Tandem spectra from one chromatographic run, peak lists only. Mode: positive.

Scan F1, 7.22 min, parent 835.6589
> (184.073, 447)
> (776.527, 45)
> (797.637, 71)
> (820.618, 999)

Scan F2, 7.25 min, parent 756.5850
> (184.073, 258)
> (361.274, 117)
> (389.305, 100)
> (392.293, 74)
> (611.539, 125)
> (752.557, 999)
> (756.584, 880)

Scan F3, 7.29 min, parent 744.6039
> (184.074, 999)
> (339.290, 58)
> (603.534, 658)
> (605.314, 157)
> (702.542, 171)

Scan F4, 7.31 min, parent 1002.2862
> (299.062, 67)
> (355.070, 167)
> (359.028, 73)
> (371.101, 194)
> (373.095, 86)
> (429.088, 136)
> (445.119, 115)
> (503.107, 71)
> (776.568, 81)
> (818.605, 273)
> (963.245, 105)
> (967.243, 64)
> (998.286, 999)
> (1002.284, 616)

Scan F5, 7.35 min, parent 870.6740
> (184.072, 209)
> (796.614, 82)
> (800.614, 999)
> (812.613, 695)

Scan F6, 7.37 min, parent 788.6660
> (184.073, 999)
> (185.076, 132)
> (186.077, 50)
> (759.634, 290)

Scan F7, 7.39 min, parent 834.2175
> (184.073, 224)
> (355.069, 106)
> (371.100, 137)
> (429.086, 48)
> (445.118, 60)
> (651.529, 59)
> (775.523, 85)
> (815.624, 67)
> (822.634, 999)
> (834.218, 386)

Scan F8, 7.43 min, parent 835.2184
> (184.072, 280)
> (299.061, 43)
> (355.069, 113)
> (356.071, 96)
> (371.100, 138)
> (372.101, 122)
> (429.088, 44)
> (430.089, 50)
> (445.118, 53)
> (446.120, 62)
> (652.534, 100)
> (776.526, 146)
> (824.622, 999)
> (835.219, 903)

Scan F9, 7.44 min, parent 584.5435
> (285.239, 429)
> (311.256, 270)
> (313.270, 261)
> (339.287, 488)
> (549.484, 999)
> (567.490, 127)

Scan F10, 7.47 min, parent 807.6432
> (184.073, 169)
> (624.564, 54)
> (748.558, 85)
> (762.599, 42)
> (772.616, 999)

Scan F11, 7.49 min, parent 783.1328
> (184.073, 999)
> (185.076, 87)
> (262.250, 41)
> (603.589, 57)
> (762.603, 66)
> (764.638, 43)
> (765.643, 127)

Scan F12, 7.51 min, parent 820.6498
> (184.073, 716)
> (185.076, 46)
> (762.598, 829)
> (787.606, 999)

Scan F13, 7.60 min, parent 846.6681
> (184.073, 140)
> (788.615, 999)

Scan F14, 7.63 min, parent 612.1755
> (313.273, 370)
> (314.277, 152)
> (315.280, 79)
> (337.273, 288)
> (338.277, 116)
> (339.284, 148)
> (355.069, 215)
> (357.067, 199)
> (575.502, 999)
> (576.506, 118)
> (577.508, 593)
> (610.183, 286)
> (610.539, 275)
> (612.182, 872)

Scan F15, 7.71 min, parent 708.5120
> (439.203, 62)
> (495.264, 306)
> (551.327, 322)
> (607.390, 370)
> (663.452, 999)
> (680.477, 65)
> (708.509, 118)

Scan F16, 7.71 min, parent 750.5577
> (439.201, 55)
> (495.264, 285)
> (551.327, 302)
> (607.390, 393)
> (663.452, 999)
> (680.474, 58)
> (708.510, 204)
> (750.557, 249)

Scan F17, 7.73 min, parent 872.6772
> (184.073, 241)
> (762.595, 62)
> (785.543, 76)
> (786.597, 285)
> (799.665, 999)
> (814.631, 304)
> (825.676, 616)
> (844.616, 329)

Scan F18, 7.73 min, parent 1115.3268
> (299.062, 49)
> (355.070, 188)
> (371.101, 192)
> (429.087, 125)
> (445.120, 125)
> (503.104, 59)
> (799.665, 182)
> (814.629, 107)
> (825.675, 101)
> (844.618, 64)
> (872.650, 96)
> (1037.273, 87)
> (1072.306, 999)
> (1115.335, 140)

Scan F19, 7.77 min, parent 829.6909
> (184.073, 166)
> (814.631, 50)
> (815.634, 999)

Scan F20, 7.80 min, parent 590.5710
> (133.085, 147)
> (149.025, 219)
> (167.034, 142)
> (191.072, 125)
> (195.122, 372)
> (200.239, 108)
> (209.082, 123)
> (279.153, 128)
> (279.170, 105)
> (310.307, 67)
> (328.324, 114)
> (391.284, 979)
> (436.343, 495)
> (590.567, 999)

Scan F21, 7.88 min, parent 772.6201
> (184.073, 328)
> (337.273, 113)
> (339.288, 121)
> (601.516, 839)
> (619.529, 71)
> (636.556, 219)
> (703.569, 80)
> (772.616, 999)

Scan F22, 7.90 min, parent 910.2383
> (299.061, 99)
> (355.069, 235)
> (357.067, 56)
> (359.027, 83)
> (371.101, 342)
> (372.102, 59)
> (373.095, 89)
> (429.088, 129)
> (445.118, 199)
> (447.116, 67)
> (813.682, 219)
> (825.658, 762)
> (908.234, 999)
> (910.233, 909)

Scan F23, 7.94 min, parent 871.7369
> (184.073, 262)
> (787.665, 185)
> (813.681, 999)
> (871.733, 146)

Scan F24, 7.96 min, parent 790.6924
> (184.073, 796)
> (185.076, 202)
> (186.077, 136)
> (313.273, 89)
> (551.503, 313)
> (607.563, 235)
> (748.619, 999)

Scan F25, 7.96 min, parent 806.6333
> (184.073, 147)
> (748.613, 217)
> (790.606, 67)
> (790.673, 999)

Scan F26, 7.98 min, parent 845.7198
> (184.073, 107)
> (652.598, 174)
> (776.590, 295)
> (787.667, 446)
> (835.664, 999)
> (845.715, 84)

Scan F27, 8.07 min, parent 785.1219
> (184.073, 999)
> (185.076, 49)
> (236.237, 129)
> (264.269, 125)
> (558.561, 51)
> (576.572, 612)
> (594.582, 116)
> (604.604, 62)
> (605.605, 102)
> (766.653, 91)
> (767.658, 276)

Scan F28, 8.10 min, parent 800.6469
> (184.073, 478)
> (684.204, 227)
> (774.639, 999)

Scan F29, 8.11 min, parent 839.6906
> (184.073, 423)
> (684.202, 77)
> (774.638, 359)
> (800.662, 999)
> (839.695, 938)

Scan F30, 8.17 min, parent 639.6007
> (339.290, 145)
> (340.293, 160)
> (603.534, 223)
> (604.538, 999)

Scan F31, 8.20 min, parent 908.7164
> (184.073, 177)
> (827.696, 999)
> (850.667, 120)
> (908.708, 57)

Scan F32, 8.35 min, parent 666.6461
> (236.234, 110)
> (250.253, 162)
> (262.251, 466)
> (411.341, 120)
> (477.418, 122)
> (550.624, 999)
> (590.582, 289)
> (598.589, 119)
> (616.599, 911)
> (628.546, 270)
> (631.558, 114)
> (634.511, 101)
> (634.609, 177)
> (648.620, 141)

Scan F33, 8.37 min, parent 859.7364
> (184.073, 195)
> (801.677, 113)
> (827.695, 999)

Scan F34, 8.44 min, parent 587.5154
> (59.062, 82)
> (165.055, 104)
> (203.107, 91)
> (221.117, 177)
> (259.167, 286)
> (277.179, 77)
> (329.217, 152)
> (383.330, 126)
> (473.399, 166)
> (508.544, 283)
> (515.410, 288)
> (529.459, 999)
> (532.440, 117)
> (546.518, 102)

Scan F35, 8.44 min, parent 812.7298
> (184.073, 170)
> (264.268, 225)
> (529.460, 99)
> (614.620, 107)
> (632.633, 430)
> (650.642, 56)
> (794.685, 999)

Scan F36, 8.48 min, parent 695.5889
> (264.268, 440)
> (282.279, 70)
> (381.300, 51)
> (579.530, 140)
> (580.538, 95)
> (586.587, 81)
> (604.600, 999)
> (619.528, 59)
> (622.611, 146)
> (636.630, 82)
> (654.563, 61)
> (654.635, 185)

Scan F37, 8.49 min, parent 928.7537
> (184.073, 162)
> (841.713, 125)
> (842.664, 99)
> (842.710, 102)
> (876.682, 999)
> (928.759, 87)

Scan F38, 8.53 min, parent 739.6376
> (59.062, 247)
> (264.268, 84)
> (381.299, 101)
> (383.315, 111)
> (407.314, 71)
> (575.498, 91)
> (605.600, 114)
> (630.615, 615)
> (648.625, 141)
> (663.450, 190)
> (668.622, 143)
> (680.576, 414)
> (680.663, 999)
> (739.631, 910)

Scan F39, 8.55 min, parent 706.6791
> (59.063, 92)
> (295.228, 76)
> (369.351, 999)
> (644.594, 385)
> (663.573, 96)
> (698.606, 575)
> (706.679, 285)

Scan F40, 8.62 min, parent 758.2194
> (184.073, 39)
> (225.042, 9)
> (239.094, 20)
> (281.050, 21)
> (299.062, 114)
> (341.017, 8)
> (344.976, 8)
> (355.070, 38)
> (359.028, 52)
> (415.036, 39)
> (429.088, 67)
> (503.107, 102)
> (755.794, 6)
> (758.221, 999)

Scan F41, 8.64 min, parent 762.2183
> (184.073, 343)
> (185.077, 17)
> (299.062, 41)
> (300.062, 29)
> (301.059, 52)
> (302.060, 17)
> (357.067, 16)
> (361.026, 26)
> (431.086, 26)
> (433.086, 15)
> (505.104, 32)
> (506.105, 24)
> (507.105, 40)
> (762.218, 999)

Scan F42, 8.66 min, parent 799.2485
> (59.063, 59)
> (184.073, 369)
> (391.284, 53)
> (392.286, 54)
> (762.217, 510)
> (762.597, 999)
> (799.245, 449)

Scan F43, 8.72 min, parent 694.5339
> (59.063, 204)
> (252.269, 47)
> (264.268, 410)
> (278.285, 69)
> (282.278, 60)
> (579.535, 195)
> (600.603, 91)
> (618.616, 999)
> (636.629, 147)
> (644.635, 230)
> (662.539, 177)
> (662.643, 56)
> (694.537, 44)

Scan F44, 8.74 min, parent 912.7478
> (184.073, 47)
> (575.503, 70)
> (605.476, 71)
> (629.474, 109)
> (877.722, 160)
> (878.696, 368)
> (902.698, 999)

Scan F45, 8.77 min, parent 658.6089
> (149.023, 36)
> (264.269, 40)
> (279.160, 14)
> (383.316, 93)
> (391.281, 49)
> (411.345, 69)
> (439.377, 302)
> (467.408, 56)
> (495.440, 52)
> (523.469, 14)
> (600.603, 14)
> (618.615, 151)
> (656.581, 320)
> (658.609, 999)

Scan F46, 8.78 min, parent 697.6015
> (59.063, 76)
> (293.210, 55)
> (294.213, 47)
> (311.222, 69)
> (369.350, 319)
> (370.355, 489)
> (439.376, 113)
> (618.613, 76)
> (656.577, 145)
> (658.609, 999)
> (661.535, 263)
> (680.564, 88)
> (684.618, 647)
> (697.600, 320)

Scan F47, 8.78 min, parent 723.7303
> (88.113, 67)
> (293.211, 77)
> (311.223, 49)
> (369.351, 701)
> (370.354, 999)
> (439.378, 61)
> (618.615, 68)
> (656.582, 114)
> (658.610, 574)
> (661.540, 160)
> (680.570, 102)
> (684.622, 431)
> (697.605, 318)
> (723.730, 211)

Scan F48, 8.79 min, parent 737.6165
> (59.063, 214)
> (369.351, 241)
> (370.354, 342)
> (618.620, 39)
> (656.582, 41)
> (658.609, 204)
> (661.540, 64)
> (680.569, 32)
> (684.617, 134)
> (697.601, 110)
> (723.523, 41)
> (723.617, 161)
> (723.732, 136)
> (737.617, 999)

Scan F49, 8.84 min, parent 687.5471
> (107.042, 71)
> (149.059, 407)
> (167.069, 416)
> (419.353, 47)
> (449.338, 366)
> (449.354, 244)
> (475.418, 150)
> (687.547, 999)

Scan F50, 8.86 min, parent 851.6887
> (184.072, 28)
> (335.217, 28)
> (668.632, 52)
> (687.550, 67)
> (703.561, 620)
> (727.562, 284)
> (727.640, 120)
> (792.624, 113)
> (851.695, 999)

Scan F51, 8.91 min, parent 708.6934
> (59.063, 257)
> (264.269, 74)
> (369.352, 635)
> (383.315, 125)
> (409.331, 216)
> (411.348, 252)
> (491.412, 147)
> (519.440, 137)
> (577.522, 135)
> (632.634, 221)
> (633.636, 136)
> (672.627, 882)
> (682.598, 380)
> (708.700, 999)

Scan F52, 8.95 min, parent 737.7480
> (88.113, 354)
> (264.268, 42)
> (607.564, 94)
> (632.631, 266)
> (647.457, 772)
> (647.556, 93)
> (650.641, 64)
> (737.747, 999)

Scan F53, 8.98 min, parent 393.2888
> (149.023, 999)
> (167.033, 107)
> (279.159, 55)
> (383.331, 45)
> (391.283, 143)

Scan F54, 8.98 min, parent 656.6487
> (149.023, 999)
> (150.026, 82)
> (151.029, 55)
> (167.033, 164)
> (191.068, 83)
> (209.081, 99)
> (279.160, 134)
> (383.325, 111)
> (391.285, 293)
> (656.650, 615)

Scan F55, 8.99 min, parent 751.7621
> (102.127, 192)
> (149.022, 120)
> (369.335, 61)
> (383.327, 169)
> (391.285, 213)
> (632.632, 108)
> (633.580, 276)
> (650.648, 62)
> (656.571, 64)
> (656.649, 999)
> (668.631, 93)
> (688.594, 661)
> (710.379, 61)
> (751.763, 437)

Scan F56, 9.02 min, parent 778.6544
> (88.113, 49)
> (266.282, 180)
> (268.300, 133)
> (368.386, 76)
> (529.457, 59)
> (590.624, 50)
> (608.634, 154)
> (616.635, 268)
> (634.647, 999)
> (721.497, 76)
> (721.622, 97)
> (721.752, 123)
> (743.613, 47)
> (778.665, 168)

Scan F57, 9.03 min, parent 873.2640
> (59.063, 69)
> (239.093, 60)
> (299.061, 122)
> (355.069, 311)
> (359.027, 48)
> (415.036, 45)
> (429.087, 44)
> (503.105, 42)
> (832.237, 999)
> (873.264, 556)

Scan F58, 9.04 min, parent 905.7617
> (184.073, 82)
> (578.519, 52)
> (606.478, 63)
> (631.491, 42)
> (632.494, 111)
> (832.237, 97)
> (873.261, 103)
> (894.719, 999)

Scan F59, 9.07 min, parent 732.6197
> (278.284, 45)
> (341.207, 47)
> (369.350, 174)
> (646.646, 267)
> (664.658, 63)
> (672.624, 999)
> (704.573, 57)
> (709.551, 435)
> (709.613, 94)
> (709.699, 192)
> (732.617, 137)

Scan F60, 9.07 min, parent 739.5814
> (88.113, 117)
> (369.351, 88)
> (435.346, 115)
> (437.362, 175)
> (439.376, 154)
> (461.364, 89)
> (517.426, 95)
> (646.645, 161)
> (672.624, 715)
> (709.553, 318)
> (709.697, 104)
> (732.619, 168)
> (734.627, 999)
> (739.578, 509)

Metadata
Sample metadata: run type: pooled QC
Project: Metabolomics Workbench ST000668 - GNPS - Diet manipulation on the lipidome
